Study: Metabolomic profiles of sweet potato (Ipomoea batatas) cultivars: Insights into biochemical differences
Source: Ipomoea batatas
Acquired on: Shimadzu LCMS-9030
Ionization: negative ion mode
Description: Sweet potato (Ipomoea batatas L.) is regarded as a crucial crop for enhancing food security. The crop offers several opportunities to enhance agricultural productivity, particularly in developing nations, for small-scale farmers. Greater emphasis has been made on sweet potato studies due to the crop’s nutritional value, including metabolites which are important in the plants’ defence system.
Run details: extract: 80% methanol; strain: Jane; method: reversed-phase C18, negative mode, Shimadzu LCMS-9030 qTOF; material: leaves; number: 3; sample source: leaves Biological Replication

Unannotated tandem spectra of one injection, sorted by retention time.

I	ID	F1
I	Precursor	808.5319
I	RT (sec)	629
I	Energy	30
(712.538,100)

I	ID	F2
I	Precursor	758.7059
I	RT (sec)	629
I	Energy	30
(712.539,100)
(532.475,37)
(550.485,13)
(179.056,8)
(712.699,6)
(119.034,6)
(101.024,4)
(161.046,3)

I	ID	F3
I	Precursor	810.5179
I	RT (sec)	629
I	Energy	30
(557.878,100)

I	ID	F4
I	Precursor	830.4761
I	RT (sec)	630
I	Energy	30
(116.927,100)
(196.082,14)

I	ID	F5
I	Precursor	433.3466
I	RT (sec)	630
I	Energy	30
(433.350,100)
(152.994,21)

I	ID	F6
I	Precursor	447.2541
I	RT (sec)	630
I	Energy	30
(279.234,100)

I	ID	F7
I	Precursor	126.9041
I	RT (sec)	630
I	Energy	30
(126.905,100)

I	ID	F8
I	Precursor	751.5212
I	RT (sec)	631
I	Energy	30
(713.541,100)
(751.518,21)

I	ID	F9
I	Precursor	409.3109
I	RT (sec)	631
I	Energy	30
(409.311,100)

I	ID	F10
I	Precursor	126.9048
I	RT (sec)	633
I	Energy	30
(126.904,100)

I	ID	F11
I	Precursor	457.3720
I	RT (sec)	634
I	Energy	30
(385.315,100)
(457.372,25)
(313.257,18)

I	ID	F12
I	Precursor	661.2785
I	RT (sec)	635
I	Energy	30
(152.996,100)
(255.233,93)
(171.007,83)
(433.237,39)
(661.276,35)

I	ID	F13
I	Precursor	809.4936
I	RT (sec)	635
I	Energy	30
(363.022,100)

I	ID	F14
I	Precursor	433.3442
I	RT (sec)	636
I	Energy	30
(433.344,100)

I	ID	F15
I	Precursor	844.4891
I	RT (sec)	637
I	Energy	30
(130.943,100)
(100.933,32)

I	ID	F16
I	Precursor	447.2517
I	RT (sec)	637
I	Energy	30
(279.232,100)

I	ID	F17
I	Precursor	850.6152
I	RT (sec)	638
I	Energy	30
(814.643,100)

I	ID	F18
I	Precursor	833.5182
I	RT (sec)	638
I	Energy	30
(833.523,100)

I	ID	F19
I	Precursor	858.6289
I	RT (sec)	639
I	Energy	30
(812.622,100)

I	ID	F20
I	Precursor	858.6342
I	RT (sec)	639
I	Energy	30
(812.626,100)

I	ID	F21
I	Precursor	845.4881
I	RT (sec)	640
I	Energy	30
(130.942,100)

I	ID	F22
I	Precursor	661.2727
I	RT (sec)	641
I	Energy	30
(171.006,100)
(152.996,63)
(255.232,58)
(433.238,48)

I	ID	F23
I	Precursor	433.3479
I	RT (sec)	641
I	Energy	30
(433.344,100)
(265.158,36)

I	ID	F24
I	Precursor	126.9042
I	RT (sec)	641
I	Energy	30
(126.905,100)

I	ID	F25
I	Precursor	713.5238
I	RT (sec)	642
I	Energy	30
(279.232,100)
(283.262,72)
(451.284,46)
(444.236,23)

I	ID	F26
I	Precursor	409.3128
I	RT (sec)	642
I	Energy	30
(409.312,100)
(335.239,13)

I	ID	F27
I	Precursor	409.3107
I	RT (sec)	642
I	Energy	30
(409.311,100)

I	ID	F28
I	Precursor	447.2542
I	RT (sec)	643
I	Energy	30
(279.234,100)

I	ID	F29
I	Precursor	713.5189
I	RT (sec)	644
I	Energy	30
(279.233,100)
(283.264,48)
(281.244,35)

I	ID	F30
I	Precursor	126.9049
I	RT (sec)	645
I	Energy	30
(126.905,100)

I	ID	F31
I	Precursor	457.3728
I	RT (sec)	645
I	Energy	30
(385.317,100)
(457.371,29)

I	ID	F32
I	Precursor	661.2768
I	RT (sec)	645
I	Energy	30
(255.235,100)
(152.996,93)
(171.006,71)
(433.235,56)
(661.277,37)

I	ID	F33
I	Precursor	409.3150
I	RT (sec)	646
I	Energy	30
(409.311,100)

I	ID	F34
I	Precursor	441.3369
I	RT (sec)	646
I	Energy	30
(441.330,100)
(441.341,81)

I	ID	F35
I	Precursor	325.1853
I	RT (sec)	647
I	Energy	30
(183.011,100)
(325.186,92)

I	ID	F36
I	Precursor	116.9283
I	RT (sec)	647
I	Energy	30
(100.926,100)

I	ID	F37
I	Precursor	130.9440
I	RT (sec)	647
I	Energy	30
(100.933,100)

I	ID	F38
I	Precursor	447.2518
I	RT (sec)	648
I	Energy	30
(279.233,100)

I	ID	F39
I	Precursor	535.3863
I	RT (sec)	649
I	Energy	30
(489.381,100)

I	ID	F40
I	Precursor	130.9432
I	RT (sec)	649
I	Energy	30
(100.932,100)

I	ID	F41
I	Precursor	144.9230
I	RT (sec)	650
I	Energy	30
(100.932,100)

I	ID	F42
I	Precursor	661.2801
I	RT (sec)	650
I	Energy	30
(255.232,100)
(171.007,74)
(661.284,57)
(433.239,51)
(152.995,37)

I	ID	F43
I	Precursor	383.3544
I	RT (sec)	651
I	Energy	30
(337.347,100)

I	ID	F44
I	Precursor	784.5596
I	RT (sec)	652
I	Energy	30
(738.555,100)

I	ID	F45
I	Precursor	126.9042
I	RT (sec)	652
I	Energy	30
(126.905,100)

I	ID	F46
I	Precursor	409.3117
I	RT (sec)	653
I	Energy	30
(409.312,100)

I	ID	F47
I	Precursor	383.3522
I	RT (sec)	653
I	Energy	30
(337.349,100)
(383.356,24)

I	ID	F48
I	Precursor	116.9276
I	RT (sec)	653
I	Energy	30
(100.926,100)

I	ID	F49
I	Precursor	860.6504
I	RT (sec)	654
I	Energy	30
(814.641,100)

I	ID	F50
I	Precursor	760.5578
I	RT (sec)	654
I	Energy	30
(714.552,100)

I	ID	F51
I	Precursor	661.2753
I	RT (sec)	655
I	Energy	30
(255.231,100)
(152.996,61)
(171.006,41)

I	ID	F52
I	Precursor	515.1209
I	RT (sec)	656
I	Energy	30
(279.233,100)

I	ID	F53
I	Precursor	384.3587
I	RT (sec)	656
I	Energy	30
(338.349,100)
(384.357,88)

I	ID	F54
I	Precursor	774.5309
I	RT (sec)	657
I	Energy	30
(738.561,100)

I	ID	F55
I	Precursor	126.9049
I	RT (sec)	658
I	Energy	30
(126.906,100)

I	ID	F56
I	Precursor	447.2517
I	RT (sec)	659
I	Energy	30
(279.234,100)

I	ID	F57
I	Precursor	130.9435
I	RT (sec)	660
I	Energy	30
(100.932,100)

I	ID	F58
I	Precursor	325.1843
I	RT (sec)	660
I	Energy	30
(183.011,100)
(325.186,39)

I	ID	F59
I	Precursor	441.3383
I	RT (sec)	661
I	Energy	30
(441.339,100)
(145.029,36)

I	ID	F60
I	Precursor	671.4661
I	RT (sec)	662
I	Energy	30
(255.232,100)

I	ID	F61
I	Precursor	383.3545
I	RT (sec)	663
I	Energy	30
(337.348,100)
(383.358,12)

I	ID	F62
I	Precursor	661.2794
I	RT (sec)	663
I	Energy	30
(171.006,100)
(152.994,71)
(255.234,48)
(459.062,20)

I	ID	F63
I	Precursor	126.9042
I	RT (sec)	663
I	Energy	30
(126.905,100)

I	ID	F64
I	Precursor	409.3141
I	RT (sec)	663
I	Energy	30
(409.313,100)

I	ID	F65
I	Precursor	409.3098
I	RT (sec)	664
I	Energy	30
(409.313,100)

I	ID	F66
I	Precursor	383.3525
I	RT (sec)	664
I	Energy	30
(337.347,100)

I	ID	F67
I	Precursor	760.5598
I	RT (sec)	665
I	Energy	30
(714.556,100)

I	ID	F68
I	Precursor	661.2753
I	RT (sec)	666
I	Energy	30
(171.006,100)
(255.233,82)
(152.995,61)
(104.643,14)

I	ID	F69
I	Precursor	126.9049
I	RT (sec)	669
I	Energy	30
(126.903,100)

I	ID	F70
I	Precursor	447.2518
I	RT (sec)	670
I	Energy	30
(279.234,100)

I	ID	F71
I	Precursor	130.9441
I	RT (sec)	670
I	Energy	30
(100.933,100)

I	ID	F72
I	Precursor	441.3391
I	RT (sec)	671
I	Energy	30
(441.337,100)
(145.029,43)

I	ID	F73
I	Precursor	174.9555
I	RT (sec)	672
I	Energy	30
(145.830,100)

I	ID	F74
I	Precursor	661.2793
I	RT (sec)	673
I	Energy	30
(171.006,100)
(152.994,81)

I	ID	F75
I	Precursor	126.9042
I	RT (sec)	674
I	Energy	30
(126.905,100)

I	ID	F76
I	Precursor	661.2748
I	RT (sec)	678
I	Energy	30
(152.995,100)
(171.005,59)
(409.630,25)

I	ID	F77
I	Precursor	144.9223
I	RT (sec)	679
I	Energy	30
(100.932,100)

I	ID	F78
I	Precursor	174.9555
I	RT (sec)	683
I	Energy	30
(118.966,100)

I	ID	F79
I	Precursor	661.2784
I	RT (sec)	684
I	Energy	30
(171.006,100)

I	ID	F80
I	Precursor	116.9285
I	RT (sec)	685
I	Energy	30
(115.108,100)

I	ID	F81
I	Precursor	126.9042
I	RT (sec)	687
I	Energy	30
(126.904,100)

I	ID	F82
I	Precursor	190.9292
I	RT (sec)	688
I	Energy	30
(102.948,100)

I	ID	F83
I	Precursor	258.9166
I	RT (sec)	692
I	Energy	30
(102.948,100)

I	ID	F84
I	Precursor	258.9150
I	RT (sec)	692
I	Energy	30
(102.948,100)

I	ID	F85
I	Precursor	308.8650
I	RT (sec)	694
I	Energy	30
(102.948,100)

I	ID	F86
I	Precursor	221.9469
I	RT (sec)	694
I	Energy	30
(101.940,100)

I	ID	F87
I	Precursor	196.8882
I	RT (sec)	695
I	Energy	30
(152.896,100)

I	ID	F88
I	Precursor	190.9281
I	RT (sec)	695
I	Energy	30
(102.948,100)

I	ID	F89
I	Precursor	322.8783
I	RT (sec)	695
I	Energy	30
(102.947,100)

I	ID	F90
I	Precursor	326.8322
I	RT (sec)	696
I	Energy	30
(102.949,100)
(136.909,98)
(205.921,46)

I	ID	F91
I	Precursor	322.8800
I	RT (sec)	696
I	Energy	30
(102.948,100)
